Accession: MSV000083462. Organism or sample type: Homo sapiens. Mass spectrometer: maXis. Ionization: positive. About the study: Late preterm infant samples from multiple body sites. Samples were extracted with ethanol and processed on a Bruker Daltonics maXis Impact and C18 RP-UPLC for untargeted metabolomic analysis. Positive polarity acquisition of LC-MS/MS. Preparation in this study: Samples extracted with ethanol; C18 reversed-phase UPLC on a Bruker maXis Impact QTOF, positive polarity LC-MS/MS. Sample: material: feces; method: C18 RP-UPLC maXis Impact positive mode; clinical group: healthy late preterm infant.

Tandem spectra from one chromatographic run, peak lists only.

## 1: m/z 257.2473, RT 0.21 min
                  m/z    Relative intensity
              84.0813                    14
              84.9599                   100
              98.9744                     6
             102.9694                    12
             120.9804                    11
             130.9332                     9
             140.9129                     8
             142.9476                    11
             158.9277                    69
             160.9623                    12
             170.9373                     5
             176.9376                    77
             178.9727                    22
             186.9190                    12
             188.9547                    19
             193.9453                     6
             194.9491                    65
             198.9371                    10
             204.9330                    12
             206.9678                    14
             208.9654                     7
             216.9511                    42
             217.9538                     6
             218.9455                     6
             222.9444                     8
             224.9786                     6
             229.0777                     7
             232.9271                    11
             234.9609                    78
             235.9657                    13
             236.9584                     9
             250.9378                     9
             252.9731                    13

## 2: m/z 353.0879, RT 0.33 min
                  m/z    Relative intensity
              84.0443                     4
              84.0813                     5
              85.0285                     5
              97.0286                     5
             114.0901                     8
             126.0918                     4
             130.0491                     4
             143.0569                     5
             150.0587                     4
             150.0917                    49
             151.0951                     6
             152.1084                     4
             154.0866                    15
             156.1004                     4
             158.0806                     5
             161.0694                     5
             168.0650                     7
             170.0827                     4
             173.1066                     4
             180.1033                    10
             182.1180                    14
             189.1251                    11
             198.0773                     5
             198.1127                    41
             199.1173                     4
             216.1231                   100
             217.1270                    14
             221.1286                     5
             234.0963                     6
             234.1325                     4
             267.1350                    75
             268.1393                     9
             297.1455                    16
             315.1550                    34
             316.1604                     6
             333.1686                     9

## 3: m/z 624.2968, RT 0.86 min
                  m/z    Relative intensity
             378.2026                     3
             475.9938                     2
             477.9888                     4
             540.0062                    11
             558.0171                     4
             622.0295                   100

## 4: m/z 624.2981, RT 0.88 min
                  m/z    Relative intensity
             378.2024                     5
             393.9706                     2
             455.9882                     2
             475.9933                     3
             477.9893                     4
             540.0067                    11
             558.0167                     4
             588.2778                     3
             622.0294                   100

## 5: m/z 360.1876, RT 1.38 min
                  m/z    Relative intensity
              81.0691                     6
             102.0912                    17
             105.0337                    68
             106.0347                     6
             123.1163                     5
             128.1067                     6
             147.0412                     5
             149.0216                     8
             163.0759                   100
             164.0760                     8
             200.1278                     4
             205.0824                     9
             303.0862                     6

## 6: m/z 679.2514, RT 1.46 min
                  m/z    Relative intensity
             164.1070                     4
             182.1171                     4
             196.1328                     4
             199.1808                     4
             277.1853                     8
             305.1877                     7
             307.2001                     7
             317.1882                     5
             325.1437                     7
             335.1985                     6
             337.1055                    56
             338.1088                    13
             365.1364                   100
             366.1401                    24
             367.1477                     4
             438.2276                    38
             450.2204                    12
             468.2325                    20
             504.2570                     4

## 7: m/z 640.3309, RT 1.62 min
                  m/z    Relative intensity
             145.0490                     3
             164.1079                    11
             194.1183                     5
             196.1346                    17
             199.1825                     6
             212.1286                     4
             227.1753                     8
             228.1812                     3
             230.1369                     8
             257.0711                     3
             277.1924                    61
             278.1973                    11
             279.2021                     5
             281.1483                    11
             289.1922                     4
             305.1886                    29
             306.1914                     5
             307.2024                    19
             308.1994                     4
             311.1608                     4
             317.1858                     5
             325.2129                     5
             326.2150                     4
             335.1994                    10
             336.2006                     3
             371.2206                     4
             392.1954                     7
             394.2345                   100
             395.2386                    22
             406.2354                    10
             407.2348                     4
             424.2458                    36
             425.2523                     7
             442.2563                     4
             460.2723                     6
             622.3203                     7

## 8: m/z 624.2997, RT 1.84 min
                  m/z    Relative intensity
             477.9904                     4
             540.0084                    10
             558.0172                     3
             622.0310                   100

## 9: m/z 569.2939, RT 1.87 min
                  m/z    Relative intensity
              86.0956                     3
             164.1077                    16
             196.1365                    18
             200.1283                     3
             210.1126                     4
             212.1289                     4
             230.1374                     7
             245.1880                     9
             277.1925                     4
             323.1221                     3
             323.1981                   100
             324.2020                    15
             337.1045                    12
             338.1034                     3
             353.2085                    17
             354.2077                     4
             365.1335                     3
             371.2187                    13
             389.2290                    11
             390.2343                     4
             533.2766                     4
             551.2814                     5

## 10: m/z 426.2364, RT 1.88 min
                  m/z    Relative intensity
              86.0948                     3
              98.0952                     3
             108.0811                     4
             125.1073                    70
             126.1107                     8
             127.1235                     4
             133.0605                    11
             135.0797                     2
             153.1026                    81
             154.1041                     7
             155.1195                    11
             156.1223                     3
             169.1337                     8
             175.0750                     4
             175.1131                     3
             181.0981                   100
             182.0986                    12
             183.1139                    23
             203.1095                     4
             217.1250                     3
             225.0757                     3
             229.1154                     4
             246.1489                     2
             247.1329                     2
             265.1445                    11
             343.1639                     2

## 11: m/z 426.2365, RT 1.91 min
                  m/z    Relative intensity
             108.0793                     5
             125.1077                    66
             126.1090                     6
             133.0602                     7
             151.0393                     3
             153.1023                    72
             154.1043                     4
             155.1178                     6
             161.0960                     3
             169.1326                     5
             171.1193                     3
             181.0977                   100
             182.0988                    11
             183.1116                     4
             203.1070                     2
             225.0743                     2
             229.1196                     4
             247.1353                     4
             265.1435                     6

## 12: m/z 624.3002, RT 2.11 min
                  m/z    Relative intensity
             235.1451                     3
             263.1406                     4
             378.2042                     4
             475.9952                     2
             477.9914                     4
             540.0080                    10
             558.0191                     4
             622.0314                   100

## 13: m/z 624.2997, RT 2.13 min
                  m/z    Relative intensity
             235.1450                     4
             263.1403                     4
             378.2045                     3
             393.9723                     2
             475.9950                     2
             477.9917                     4
             540.0088                    11
             558.0186                     4
             622.0321                   100

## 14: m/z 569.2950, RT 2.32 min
                  m/z    Relative intensity
              86.0970                     4
             164.1076                    12
             194.1181                     2
             196.1342                    11
             210.1138                     6
             212.1303                     2
             230.1397                     5
             245.1871                     8
             251.1273                     2
             252.1292                     2
             277.1917                     6
             323.1987                   100
             324.2022                    19
             325.2068                     3
             335.2000                     3
             353.2088                    12
             354.2133                     3
             371.2198                    11
             372.2220                     2
             389.2309                     8
             392.1938                     2
             533.2712                     4
             551.2843                     3

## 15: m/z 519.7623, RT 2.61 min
                  m/z    Relative intensity
              70.0652                     2
              84.0812                     2
             116.0714                     5
             129.1034                     6
             149.0602                     7
             198.1108                     2
             204.0487                     2
             209.0846                     2
             239.1194                     3
             241.1426                   100
             242.1449                    11
             251.1245                     3
             279.0924                     6
             279.1299                     2
             301.0766                    12
             302.0818                     2
             303.1128                     2
             307.1292                     3
             337.1084                    17
             338.1124                     2

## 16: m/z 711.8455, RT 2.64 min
                  m/z    Relative intensity
              70.0661                     6
             129.1026                    17
             145.0512                     6
             180.1026                     9
             182.1187                    16
             198.0778                     7
             199.1097                    13
             216.1242                     7
             227.1036                    18
             229.1202                     7
             279.1363                    15
             302.1367                    81
             303.1394                     9
             307.1298                    13
             309.1446                     6
             319.1315                     9
             337.1411                     8
             436.1731                    17
             466.1840                    12
             500.2392                    17
             549.2585                     6
             579.7947                     6
             588.7979                   100
             589.2985                    62
             589.8024                    23
             590.3044                     7
             594.8004                    12
             595.2977                     6
             603.8036                    51
             604.3032                    36
             604.8071                    13
             612.8093                    12
             613.3095                     9
             621.8130                    21
             622.3135                    10
             628.3344                     8

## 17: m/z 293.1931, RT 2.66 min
                  m/z    Relative intensity
              79.0529                     2
              81.0703                    17
              84.0811                    11
              95.0848                     5
              99.0439                     5
             101.0226                     4
             102.0913                    80
             103.0942                     3
             120.0810                     6
             123.1167                    30
             124.1206                     4
             128.1079                    10
             139.0419                     2
             145.0503                    67
             146.0529                     5
             180.1053                     2
             193.1399                     8
             202.1085                   100
             203.0890                     2
             203.1135                    11
             228.1243                     6
             261.0563                     2
             284.1893                     3

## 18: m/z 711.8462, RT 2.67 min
                  m/z    Relative intensity
              70.0666                     8
             129.1023                    21
             150.0900                     9
             180.1035                     8
             182.1196                    16
             199.1082                    17
             201.1246                     8
             213.1263                    12
             227.1034                    26
             229.1158                    10
             302.1360                    81
             303.1413                    17
             307.1300                    10
             319.1284                     9
             337.1424                    10
             371.2264                     8
             397.1515                    10
             436.1749                    25
             466.1865                    13
             495.7682                    10
             496.2610                     8
             500.2370                    18
             549.2509                     8
             566.2792                     8
             588.7984                   100
             589.2997                    45
             589.8011                    27
             590.2991                     8
             595.2963                     9
             603.8033                    40
             604.3061                    43
             604.8035                    17
             612.8058                    11
             621.8121                    19
             622.3138                    12
             703.3466                     8

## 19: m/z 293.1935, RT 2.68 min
                  m/z    Relative intensity
              88.0393                     4
              91.0545                     6
             103.0541                     5
             120.0811                   100
             121.0652                     9
             121.0839                     5
             130.0657                     9
             131.0495                     3
             144.0812                     3
             157.0661                     2
             163.0763                     3
             172.0769                     6
             175.0875                    18
             180.1028                    19
             182.0609                     5
             190.0872                     4
             200.0718                    14
             235.1092                     7

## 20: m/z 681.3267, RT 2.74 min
                  m/z    Relative intensity
              88.0392                     5
             120.0813                    13
             163.0776                     7
             175.0869                     7
             180.1021                    58
             181.1078                    11
             200.0704                     6
             207.1357                     4
             213.1265                     6
             235.1076                    59
             236.1141                    10
             245.0913                     5
             260.0928                    16
             263.0999                     9
             277.1201                    13
             295.1296                    91
             296.1346                    11
             297.1316                     4
             337.1057                    54
             338.1107                     9
             365.1387                   100
             366.1395                    19
             367.1563                     3
             369.1816                     3
             409.1863                    12
             425.1550                     5
             433.2476                     4

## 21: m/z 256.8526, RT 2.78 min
                  m/z    Relative intensity
              81.0696                    36
              83.0485                     4
              84.0812                    28
              91.0544                     4
              95.0849                     9
              97.0652                     4
              99.0442                     7
             101.0255                     6
             102.0918                   100
             103.0954                     6
             105.0688                     4
             111.0794                    10
             121.0665                    12
             121.1015                     4
             123.1164                    40
             128.1063                    13
             145.0509                    49
             160.0528                     5
             191.0230                     5
             193.1353                     4
             202.1080                    41

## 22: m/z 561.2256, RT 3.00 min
                  m/z    Relative intensity
             213.0453                    10
             231.0558                    42
             232.0589                     3
             249.0667                    80
             250.0696                     8
             267.0758                     2
             337.1082                     4
             387.1360                   100
             388.1391                    18
             389.1403                     4
             405.1459                     5

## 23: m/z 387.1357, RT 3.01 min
                  m/z    Relative intensity
             140.0710                     3
             154.0350                     4
             175.0293                     2
             193.0393                     3
             195.0334                     7
             211.0939                     3
             213.0452                    33
             214.0489                     4
             231.0550                   100
             232.0590                     9
             247.0326                     4
             249.0660                    95
             250.0698                    12
             367.2118                     2
             385.1872                     2
             385.2265                     3
             387.1359                     5

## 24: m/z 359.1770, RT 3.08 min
                  m/z    Relative intensity
              86.0965                     3
             105.0338                     6
             163.0768                    12
             181.0551                     6
             199.0658                    24
             201.1265                     3
             215.0598                     4
             217.0762                    72
             218.0795                     6
             233.0709                     8
             235.0872                   100
             236.0898                    10
             253.0978                     3
             359.1774                     2

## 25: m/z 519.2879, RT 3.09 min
                  m/z    Relative intensity
              86.0966                     2
             149.0599                     3
             164.1070                     2
             181.0562                     3
             197.0498                     4
             199.0652                    10
             215.0601                    12
             217.0762                    38
             218.0751                     2
             219.1017                     3
             233.0723                    26
             234.0714                     3
             235.0873                   100
             236.0913                    15
             253.0993                     5
             267.1590                     8
             277.1104                     3
             283.1532                     3
             307.1523                     2
             337.1052                     2
             357.1619                    19
             358.1658                     4
             359.1775                    70
             360.1789                    13
             377.1776                     3

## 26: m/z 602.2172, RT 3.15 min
                  m/z    Relative intensity
             213.1249                     2
             237.1133                     3
             249.1140                   100
             250.1171                    14
             251.1242                     3
             495.1591                     2

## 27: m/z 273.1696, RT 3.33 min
                  m/z    Relative intensity
              93.0701                     5
             105.0698                     7
             107.0497                     4
             107.0832                     5
             123.0783                     6
             123.1179                     6
             129.9935                     4
             130.0824                     4
             133.1030                     4
             137.0947                     4
             142.0650                     4
             145.1049                     6
             151.0710                     9
             156.0114                    15
             157.0192                     5
             174.0230                    30
             185.0518                     4
             189.0437                     4
             191.0680                     4
             203.0495                     6
             209.0757                     5
             215.0264                     6
             227.0910                     7
             245.0705                     4
             273.1698                   100

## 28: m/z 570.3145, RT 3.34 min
                  m/z    Relative intensity
              70.0663                     3
             104.0528                     3
             116.0705                     6
             146.0646                     5
             181.0522                     3
             196.1340                     8
             210.1129                     4
             213.1246                   100
             214.1287                    15
             217.1028                    12
             218.1082                     2
             230.1410                     3
             245.0970                    19
             245.1918                     4
             246.1023                     2
             249.1135                    13
             267.1584                    21
             268.1594                     3
             277.1940                     2
             301.1324                     4
             305.1302                     3
             307.1553                     7
             323.1515                    10
             323.1993                    36
             324.1532                     2
             324.2075                     6
             325.1649                     4
             325.2102                     3
             329.1282                     7
             339.1754                     2
             353.2103                     5
             354.2113                     3
             371.2218                    10
             389.2312                     5
             533.2742                     4
             570.3226                    24

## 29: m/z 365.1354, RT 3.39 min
                  m/z    Relative intensity
              98.0616                    18
             120.0810                    45
             122.0373                    14
             127.1130                    12
             135.0836                    18
             137.0603                   100
             138.0611                    19
             140.0717                    26
             149.0946                    13
             151.0766                    29
             158.0823                    31
             160.0888                    14
             163.0747                    20
             167.0758                    26
             180.1030                    21
             181.0415                    12
             277.0726                    29
             278.0917                    16
             295.1613                    34
             305.1524                    17
             347.1845                    12
             348.1865                    12
             349.2006                    22
             363.1378                    17
             363.1862                    19

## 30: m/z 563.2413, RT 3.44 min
                  m/z    Relative intensity
             227.0619                     4
             245.0708                    13
             247.0946                     5
             263.0819                    27
             264.0887                     3
             267.1585                     4
             281.0924                     2
             285.1323                     3
             301.0985                    39
             302.1033                     4
             319.1091                   100
             320.1121                    13
             321.1187                     2
             337.1111                     4
             563.2413                     9

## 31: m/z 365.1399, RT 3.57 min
                  m/z    Relative intensity
             105.0320                    24
             109.0649                    26
             121.0655                    15
             123.0865                    15
             125.0981                    12
             137.0605                    50
             137.0971                    15
             145.1041                    15
             146.0983                    12
             149.0966                    23
             151.0411                    19
             155.0872                    17
             167.0344                    16
             167.0705                    18
             168.0761                    12
             183.1017                    16
             223.1449                    20
             245.0747                    20
             245.1273                    17
             249.1113                    12
             251.1276                    15
             263.0844                    24
             323.1212                    13
             349.1579                    18
             349.1941                    25
             363.1890                    43
             365.1427                   100

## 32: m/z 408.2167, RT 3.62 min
                  m/z    Relative intensity
              86.0971                     3
             102.0554                     3
             114.0668                     3
             120.0814                     5
             128.1080                    42
             129.1113                     3
             152.0718                   100
             153.0760                     9
             154.0882                     3
             166.0873                     5
             169.1361                     3
             207.1118                     2
             215.1419                     6
             225.1521                     2
             237.1624                    24
             238.1647                     4
             253.1235                     3
             265.1565                    23
             266.1603                     4
             389.1906                     2
             391.2143                     6
             408.2130                     6

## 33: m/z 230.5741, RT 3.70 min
                  m/z    Relative intensity
              77.0392                     8
              95.0500                    11
             100.9915                     2
             105.0346                   100
             106.0377                    11
             117.0026                     3
             119.0025                     3
             145.0182                     3
             149.0609                    52
             150.0644                     8
             160.9926                    14
             163.0287                     6
             179.0035                    29
             180.0078                     3
             181.0399                     3
             197.0141                    52
             198.0174                     5
             215.0246                    75
             216.0277                     7

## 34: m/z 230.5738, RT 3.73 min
                  m/z    Relative intensity
              77.0388                    10
              95.0499                    12
             105.0344                   100
             106.0375                    10
             119.0027                     3
             137.0126                     2
             145.0186                     2
             149.0611                    46
             150.0643                     7
             160.9923                    15
             163.0289                     5
             179.0035                    30
             181.0401                     4
             197.0139                    58
             198.0175                     5
             215.0244                    79
             216.0271                     7

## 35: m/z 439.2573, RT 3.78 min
                  m/z    Relative intensity
              89.0596                     6
             133.0860                     7
             149.0616                     3
             177.1124                     2
             181.0496                     5
             231.1018                    13
             233.0804                   100
             234.0831                     4
             247.0848                     2
             283.0324                     4
             301.0996                     4
             437.1928                     3
             437.2535                    13

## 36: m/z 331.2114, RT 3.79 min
                  m/z    Relative intensity
             105.0334                    29
             106.0364                     3
             107.0857                     2
             125.0985                     3
             145.1051                     2
             149.0606                    94
             150.0639                    10
             151.0405                     4
             197.0147                     2
             215.0244                     3
             230.0755                     3
             255.1159                     4
             273.1501                     2
             294.2440                     3
             329.1938                     7
             331.2116                   100

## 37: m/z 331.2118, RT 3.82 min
                  m/z    Relative intensity
              95.0493                     2
             105.0346                    30
             106.0380                     3
             109.1018                     9
             127.1123                     2
             137.0975                     2
             144.0816                     3
             149.0609                   100
             149.0974                     2
             150.0635                     9
             151.0389                     3
             153.0920                     5
             215.0242                     4
             241.0995                     2
             251.1300                     2
             329.1961                     6
             331.2124                    48

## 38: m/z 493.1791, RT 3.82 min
                  m/z    Relative intensity
             113.0589                     6
             120.0805                     5
             151.0415                     6
             160.9932                     6
             181.0536                    14
             196.1100                     5
             197.0138                    11
             215.0252                     8
             233.0823                     8
             247.0893                     6
             251.1665                    20
             252.1674                     5
             255.0957                     7
             257.1045                     9
             261.1047                     5
             263.0821                     9
             264.0880                     5
             267.0498                    19
             267.1220                     9
             267.1651                     7
             275.1181                     7
             281.1355                     8
             281.1753                    15
             283.0890                    28
             283.1516                    30
             284.0936                    10
             285.0283                     5
             285.0685                    26
             286.0714                     5
             301.0981                   100
             302.1046                    12
             303.0308                    17
             303.0911                     7
             319.1058                    31
             491.2297                     6
             491.2672                    13

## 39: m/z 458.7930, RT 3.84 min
                  m/z    Relative intensity
              84.0809                     5
              86.0966                     4
              89.0590                    23
             102.0666                     7
             105.0339                     9
             121.0654                     5
             121.1022                     4
             128.1058                     6
             133.0862                    18
             149.0608                     5
             155.0991                     4
             177.1142                     7
             197.0154                     5
             215.0267                     9
             232.0724                     5
             233.0802                   100
             234.0826                    13
             240.1211                     4
             247.1345                     4
             249.1485                    27
             250.1489                     7
             251.1633                    35
             261.1187                     5
             285.0659                    15
             301.1234                     7
             438.2274                     5
             456.2309                     6
             457.2052                     4
             457.2845                     4

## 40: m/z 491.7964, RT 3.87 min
                  m/z    Relative intensity
              89.0592                    58
             102.0909                     9
             124.0807                    17
             133.0858                   100
             144.0779                    25
             166.0913                    14
             177.1120                    42
             178.1209                     9
             179.1168                     9
             215.0242                    15
             218.0979                     8
             221.1373                    15
             233.0809                    30
             240.1155                    10
             243.1177                     9
             249.1487                    13
             251.1302                    11
             259.0882                     9
             262.1306                    15
             263.1181                     9
             277.0976                    10
             281.1374                    13
             281.1781                    17
             282.1793                     9
             283.1585                    11
             284.1369                     9
             285.0674                    20
             293.1458                     8
             303.1378                    10
             311.0858                    11
             321.1249                     8
             458.2270                     8
             469.7563                    13
             489.2705                    22
             490.2513                    11
             490.2809                    11
